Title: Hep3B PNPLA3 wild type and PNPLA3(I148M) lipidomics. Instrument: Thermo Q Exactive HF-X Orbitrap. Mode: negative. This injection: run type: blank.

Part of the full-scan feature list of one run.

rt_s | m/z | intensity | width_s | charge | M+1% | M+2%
1132 | 551.5411 | 4.3e5 | 104 | 1 | 43 | -
1132 | 239.0595 | 1.6e5 | 4 | - | - | -
1132 | 223.0282 | 1.3e5 | 5 | - | - | -
1132 | 313.0785 | 8.5e4 | 4 | - | - | -
1132 | 577.5567 | 8.2e4 | 79 | 1 | 51 | -
1133 | 595.5680 | 1.2e5 | 88 | - | - | -
1133 | 647.5113 | 7.5e4 | 85 | - | - | -
1143 | 239.0595 | 1.4e5 | 5 | - | - | -
1152 | 313.0785 | 8.6e4 | 4 | - | - | -
1153 | 580.5758 | 1.6e5 | 117 | 1 | 27 | -
1153 | 239.0595 | 1.3e5 | 5 | - | - | -
1153 | 223.0281 | 9.4e4 | 5 | - | - | -
1161 | 214.2371 | 7.7e4 | 17 | - | - | -
1162 | 565.5566 | 4.7e5 | 111 | 1 | 47 | -
1162 | 579.5724 | 3.9e5 | 109 | - | - | -
1162 | 310.9312 | 2.2e5 | 372 | - | - | -
1162 | 239.0596 | 1.1e5 | 4 | - | - | -
1162 | 623.5993 | 1.1e5 | 66 | 1 | 49 | -
1162 | 223.0282 | 8.7e4 | 6 | - | - | -
1165 | 627.5937 | 8.3e4 | 70 | - | - | -
1170 | 239.0594 | 8.7e4 | 5 | - | - | -
1173 | 995.8764 | 1.8e5 | 6 | 1 | 68 | 34
1178 | 605.5882 | 8.2e4 | 48 | - | - | -
1179 | 651.6303 | 8.3e4 | 153 | - | - | -
1182 | 248.9726 | 3.0e5 | 112 | - | - | -
1186 | 239.0595 | 9.0e4 | 5 | - | - | -
1191 | 1294.1260 | 1.4e5 | 4 | 1 | 91 | 44
1196 | 655.6250 | 8.2e4 | 74 | - | - | -
1198 | 593.5882 | 4.0e5 | 91 | - | - | -
1205 | 594.5915 | 1.9e5 | 80 | - | - | -
1208 | 607.6039 | 2.9e5 | 115 | 1 | 48 | -
1211 | 214.2335 | 8.6e4 | 31 | - | - | -
1217 | 248.9726 | 3.1e5 | 9 | - | - | -
1220 | 622.6229 | 1.7e5 | 85 | - | - | -
1233 | 621.6194 | 3.5e5 | 96 | - | - | -
1233 | 683.6564 | 8.4e4 | 83 | - | - | -
1236 | 679.6611 | 8.3e4 | 107 | 1 | 55 | -
1243 | 635.6351 | 2.6e5 | 111 | - | - | -
1244 | 707.6924 | 8.3e4 | 36 | - | - | -
1253 | 214.2333 | 8.2e4 | 44 | - | - | -
